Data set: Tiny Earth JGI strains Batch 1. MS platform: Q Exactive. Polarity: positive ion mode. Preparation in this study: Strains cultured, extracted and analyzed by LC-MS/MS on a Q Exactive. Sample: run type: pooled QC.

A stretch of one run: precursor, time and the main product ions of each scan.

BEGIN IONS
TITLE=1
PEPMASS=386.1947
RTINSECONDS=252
56.051 7
70.067 100
84.082 41
110.073 39
129.104 19
136.078 8
147.078 9
147.115 7
244.132 13
244.168 10
END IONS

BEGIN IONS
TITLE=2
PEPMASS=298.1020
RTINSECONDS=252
70.067 100
72.082 6
84.083 21
86.098 7
98.062 8
107.051 15
110.073 14
129.104 8
136.078 32
261.126 14
END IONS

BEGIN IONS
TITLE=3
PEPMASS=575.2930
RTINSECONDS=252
70.067 100
84.083 59
86.098 13
110.073 82
129.105 26
147.079 12
233.132 9
244.133 54
244.169 11
261.128 10
END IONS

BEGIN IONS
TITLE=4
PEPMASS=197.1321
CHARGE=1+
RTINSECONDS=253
70.067 100
72.083 10
84.083 12
86.098 9
107.051 7
116.073 8
136.078 46
155.084 8
181.100 20
197.132 12
END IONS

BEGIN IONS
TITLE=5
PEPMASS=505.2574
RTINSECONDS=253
70.067 100
84.083 46
86.098 15
110.073 52
129.105 29
136.078 9
147.115 8
229.158 21
244.133 33
244.169 20
END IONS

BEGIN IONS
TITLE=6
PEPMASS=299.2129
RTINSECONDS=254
70.067 100
84.083 21
86.098 6
98.062 8
107.051 15
110.073 13
129.104 7
136.078 35
155.084 6
261.127 14
END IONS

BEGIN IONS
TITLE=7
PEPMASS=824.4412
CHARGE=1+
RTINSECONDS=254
70.067 46
84.083 45
129.105 11
147.079 25
233.133 10
244.133 100
245.137 11
261.128 9
504.254 10
802.458 14
END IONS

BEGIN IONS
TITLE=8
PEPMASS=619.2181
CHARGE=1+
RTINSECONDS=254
70.067 87
84.083 90
129.105 24
136.078 15
233.132 16
244.133 100
261.128 21
280.101 19
281.202 16
317.086 17
END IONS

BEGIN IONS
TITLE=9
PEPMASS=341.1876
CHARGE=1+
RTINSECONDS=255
70.067 100
84.082 42
86.098 8
110.073 35
129.104 18
136.064 11
147.078 9
147.115 7
244.132 15
244.168 11
END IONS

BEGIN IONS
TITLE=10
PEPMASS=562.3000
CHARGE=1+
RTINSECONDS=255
70.067 100
84.083 48
86.098 14
110.073 78
129.104 22
136.078 8
147.079 9
229.158 10
244.133 38
244.169 17
END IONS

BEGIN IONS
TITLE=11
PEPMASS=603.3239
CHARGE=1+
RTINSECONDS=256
70.067 95
84.083 100
110.073 54
129.105 31
136.078 15
233.132 15
244.133 91
261.128 19
281.202 15
559.333 15
END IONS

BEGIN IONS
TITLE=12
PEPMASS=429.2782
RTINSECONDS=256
70.067 100
84.083 40
86.098 11
110.073 22
129.104 16
130.052 7
136.078 12
147.079 16
229.158 8
244.133 21
END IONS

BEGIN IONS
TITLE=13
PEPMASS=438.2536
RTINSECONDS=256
70.067 100
72.083 9
84.083 39
86.098 12
110.073 23
129.104 15
136.078 12
147.079 14
229.158 8
244.133 20
END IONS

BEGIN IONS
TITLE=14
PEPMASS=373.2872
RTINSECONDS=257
56.051 7
70.067 100
84.082 40
86.098 8
110.073 36
129.104 17
147.078 8
147.115 7
244.132 11
244.168 8
END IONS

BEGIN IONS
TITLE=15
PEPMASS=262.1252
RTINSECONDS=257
70.067 100
84.083 23
86.098 16
107.051 9
110.073 14
116.073 7
129.104 10
136.064 8
136.078 30
244.132 9
END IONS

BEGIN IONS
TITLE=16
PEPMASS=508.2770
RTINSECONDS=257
70.067 100
84.083 43
86.098 16
110.074 58
129.105 27
136.078 10
147.079 9
229.159 30
244.133 38
244.170 28
END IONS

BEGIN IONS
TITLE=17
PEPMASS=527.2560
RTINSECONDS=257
70.067 100
84.083 38
86.098 13
110.073 51
129.105 24
136.078 10
147.079 9
229.158 22
244.133 31
244.169 22
END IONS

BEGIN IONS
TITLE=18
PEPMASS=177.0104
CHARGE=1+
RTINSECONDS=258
70.067 100
72.082 25
84.083 24
86.098 24
98.977 60
116.073 18
129.104 14
136.064 17
136.078 27
169.136 12
END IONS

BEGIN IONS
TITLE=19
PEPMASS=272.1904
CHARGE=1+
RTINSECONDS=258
70.067 100
84.082 32
86.098 19
110.073 25
129.104 16
136.064 16
136.078 21
244.132 14
244.168 13
261.127 12
END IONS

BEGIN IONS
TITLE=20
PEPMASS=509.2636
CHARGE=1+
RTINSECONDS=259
70.067 100
84.083 37
86.098 13
110.073 36
129.105 26
136.078 8
147.079 8
229.158 26
244.133 26
244.169 22
END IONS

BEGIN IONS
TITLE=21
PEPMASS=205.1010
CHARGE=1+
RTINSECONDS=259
70.067 100
72.082 26
84.083 26
86.098 29
116.073 17
129.104 18
136.064 18
136.078 18
181.100 42
197.131 57
END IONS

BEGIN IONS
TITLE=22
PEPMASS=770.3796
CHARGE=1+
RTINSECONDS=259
70.067 82
84.083 46
86.099 12
110.074 27
129.105 18
136.078 11
147.079 22
233.133 11
244.134 100
245.136 11
END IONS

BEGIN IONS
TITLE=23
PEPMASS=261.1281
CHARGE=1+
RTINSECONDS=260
70.067 100
84.083 28
86.098 28
110.073 24
129.105 19
136.064 18
136.078 30
244.133 17
244.169 19
261.128 30
END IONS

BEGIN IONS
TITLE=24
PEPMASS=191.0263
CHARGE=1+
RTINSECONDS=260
70.067 100
72.082 35
84.083 23
86.098 33
98.977 36
116.073 18
136.064 27
136.078 20
169.136 22
181.100 64
END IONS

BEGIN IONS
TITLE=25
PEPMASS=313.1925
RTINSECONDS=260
70.067 100
72.082 12
84.082 41
86.098 24
110.073 38
129.104 24
136.064 19
147.115 11
244.132 15
244.169 18
END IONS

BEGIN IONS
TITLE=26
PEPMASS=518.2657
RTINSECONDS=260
70.067 100
84.083 33
86.098 12
110.073 34
129.105 26
136.078 9
147.115 8
229.158 24
244.133 24
244.170 22
END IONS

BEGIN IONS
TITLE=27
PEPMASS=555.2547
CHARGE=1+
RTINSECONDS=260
70.067 100
84.083 31
86.098 8
110.073 35
129.105 22
136.078 9
147.115 8
229.158 19
244.133 24
244.169 24
END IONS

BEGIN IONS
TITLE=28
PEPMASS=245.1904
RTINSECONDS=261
70.067 100
84.082 29
86.098 32
110.073 24
116.072 18
120.083 13
129.104 20
136.064 20
136.078 28
181.100 20
END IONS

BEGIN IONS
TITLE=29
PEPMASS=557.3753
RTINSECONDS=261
70.067 100
84.083 30
86.098 9
110.074 39
129.105 21
136.078 8
147.115 7
229.158 12
244.133 16
244.170 18
END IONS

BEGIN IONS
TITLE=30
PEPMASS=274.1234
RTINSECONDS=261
70.067 100
84.082 32
86.098 25
110.073 31
116.072 14
129.104 22
136.064 25
136.077 26
244.169 19
261.127 14
END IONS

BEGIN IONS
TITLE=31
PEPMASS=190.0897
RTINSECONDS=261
70.067 100
72.082 39
84.083 22
86.098 38
98.977 43
116.073 21
136.064 30
136.078 17
169.136 25
181.100 66
END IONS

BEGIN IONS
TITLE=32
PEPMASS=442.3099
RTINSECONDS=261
70.067 100
72.083 15
84.083 33
86.098 17
110.073 15
129.104 19
136.078 20
147.079 11
229.158 15
244.133 16
END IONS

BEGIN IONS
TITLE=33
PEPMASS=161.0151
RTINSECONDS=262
70.067 88
72.082 35
84.083 22
86.098 39
98.977 100
116.073 29
116.988 15
129.104 19
136.064 28
136.078 18
END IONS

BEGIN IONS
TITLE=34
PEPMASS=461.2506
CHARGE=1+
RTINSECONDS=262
70.067 100
72.083 20
84.083 31
86.098 20
110.073 18
129.105 19
136.078 23
147.079 11
229.158 21
244.133 19
END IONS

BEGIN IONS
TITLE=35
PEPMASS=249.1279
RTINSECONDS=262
70.067 100
84.082 31
86.098 40
110.073 28
116.072 20
129.104 24
136.064 30
136.077 28
181.100 33
244.169 21
END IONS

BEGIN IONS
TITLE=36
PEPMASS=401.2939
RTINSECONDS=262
70.067 100
72.083 21
84.083 35
86.098 25
110.073 20
129.105 29
136.078 29
147.079 12
229.158 34
244.133 26
END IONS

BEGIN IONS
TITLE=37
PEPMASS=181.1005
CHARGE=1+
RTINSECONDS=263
70.067 100
72.082 44
84.083 22
86.098 37
98.977 56
116.073 21
129.104 13
136.064 18
169.136 17
181.100 52
END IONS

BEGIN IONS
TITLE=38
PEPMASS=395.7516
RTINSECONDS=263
70.067 100
72.082 10
84.083 37
86.098 13
110.073 42
129.104 21
136.078 14
229.158 11
244.133 9
244.169 11
END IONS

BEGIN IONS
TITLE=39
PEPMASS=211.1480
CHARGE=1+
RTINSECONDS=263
70.067 100
72.082 37
84.082 19
86.098 36
116.072 16
136.064 26
136.077 16
169.136 19
181.100 49
197.131 76
END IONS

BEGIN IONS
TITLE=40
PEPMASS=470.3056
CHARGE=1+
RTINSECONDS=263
70.067 100
72.083 24
84.083 28
86.098 26
110.073 24
129.105 25
136.078 28
229.158 25
244.133 18
244.169 10
END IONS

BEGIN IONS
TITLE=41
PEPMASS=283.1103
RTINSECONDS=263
70.067 100
72.083 15
84.083 32
86.098 44
110.073 29
116.073 14
129.104 20
136.064 23
136.078 22
244.169 14
END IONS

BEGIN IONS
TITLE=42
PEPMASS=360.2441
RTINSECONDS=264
56.051 9
70.067 100
72.083 11
84.083 36
86.098 14
110.073 41
129.104 22
136.078 14
229.158 10
244.169 12
END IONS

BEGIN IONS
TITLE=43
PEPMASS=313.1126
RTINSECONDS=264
70.067 100
72.082 17
84.083 36
86.098 41
110.073 36
129.104 26
136.064 28
136.078 16
229.158 13
244.169 14
END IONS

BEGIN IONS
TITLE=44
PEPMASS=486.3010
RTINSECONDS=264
70.067 100
72.083 9
84.083 27
86.098 18
110.074 26
129.105 25
136.078 11
229.159 34
244.133 19
244.170 15
END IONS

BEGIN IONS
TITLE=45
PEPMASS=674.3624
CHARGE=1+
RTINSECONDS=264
70.067 100
84.083 19
86.099 12
110.074 19
129.105 19
136.078 18
147.079 17
203.106 11
244.134 61
244.170 9
END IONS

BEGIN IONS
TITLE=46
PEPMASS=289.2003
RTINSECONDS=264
70.067 100
72.083 16
84.083 31
86.098 45
110.073 28
116.073 16
120.083 13
129.104 19
136.064 32
136.078 25
END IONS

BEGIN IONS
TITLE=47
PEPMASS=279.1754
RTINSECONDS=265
70.067 100
72.083 16
84.083 31
86.098 54
110.073 29
116.073 16
120.083 12
129.104 21
136.064 26
136.078 25
END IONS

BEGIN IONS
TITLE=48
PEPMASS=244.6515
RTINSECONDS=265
70.067 100
72.082 17
84.083 29
86.098 77
110.073 26
116.073 29
129.104 27
136.064 37
136.078 32
181.100 33
END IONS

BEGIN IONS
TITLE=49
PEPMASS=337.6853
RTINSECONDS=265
70.067 100
72.082 13
84.083 38
86.098 29
110.073 42
129.104 24
136.064 23
136.078 17
229.158 11
244.169 15
END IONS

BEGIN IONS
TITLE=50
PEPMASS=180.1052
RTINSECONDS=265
70.067 100
72.082 53
84.083 17
86.098 53
98.977 56
116.073 24
129.104 13
136.064 24
136.078 14
169.136 29
END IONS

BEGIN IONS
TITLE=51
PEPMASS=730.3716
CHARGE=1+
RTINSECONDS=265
70.067 100
84.083 24
86.099 16
110.074 20
120.083 10
129.105 25
136.078 16
147.079 14
203.106 13
244.134 55
END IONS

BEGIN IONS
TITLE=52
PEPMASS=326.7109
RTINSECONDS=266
70.067 100
72.082 17
84.083 37
86.098 46
110.073 41
129.104 29
136.064 33
136.078 22
229.158 18
244.169 20
END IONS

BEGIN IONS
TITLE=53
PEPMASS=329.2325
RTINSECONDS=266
70.067 100
72.083 18
84.083 35
86.098 56
110.073 37
129.104 28
136.064 38
136.078 22
229.158 16
244.169 16
END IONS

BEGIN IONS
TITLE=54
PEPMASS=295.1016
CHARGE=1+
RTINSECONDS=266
70.067 100
72.082 17
84.083 32
86.098 57
110.073 31
116.073 16
129.104 24
136.064 34
136.078 29
244.169 14
END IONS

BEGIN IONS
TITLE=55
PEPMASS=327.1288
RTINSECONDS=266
70.067 100
72.082 17
84.083 36
86.098 50
110.073 37
129.104 28
136.064 33
136.078 22
229.158 17
244.169 18
END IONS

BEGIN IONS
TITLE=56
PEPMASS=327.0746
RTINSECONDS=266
70.067 100
72.082 17
84.083 35
86.098 52
110.073 38
129.104 27
136.064 33
136.078 22
229.158 16
244.169 17
END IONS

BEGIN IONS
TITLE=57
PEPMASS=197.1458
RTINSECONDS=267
70.067 97
72.083 49
86.098 76
98.977 27
116.073 30
129.105 15
136.064 35
136.078 21
169.137 40
181.100 100
END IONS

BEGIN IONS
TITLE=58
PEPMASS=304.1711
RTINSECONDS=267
70.067 100
72.082 18
84.083 32
86.098 64
110.073 31
116.073 16
120.083 14
129.104 23
136.064 38
136.078 26
END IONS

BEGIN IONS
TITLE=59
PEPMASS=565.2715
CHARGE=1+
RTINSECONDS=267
70.067 100
72.083 7
84.083 23
86.098 11
110.074 30
129.105 20
136.078 11
229.159 20
244.133 19
244.170 10
END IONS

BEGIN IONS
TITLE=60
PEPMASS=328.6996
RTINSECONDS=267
70.067 100
72.082 20
84.083 35
86.098 75
110.073 36
129.104 30
136.064 42
136.078 28
229.158 18
244.169 15
END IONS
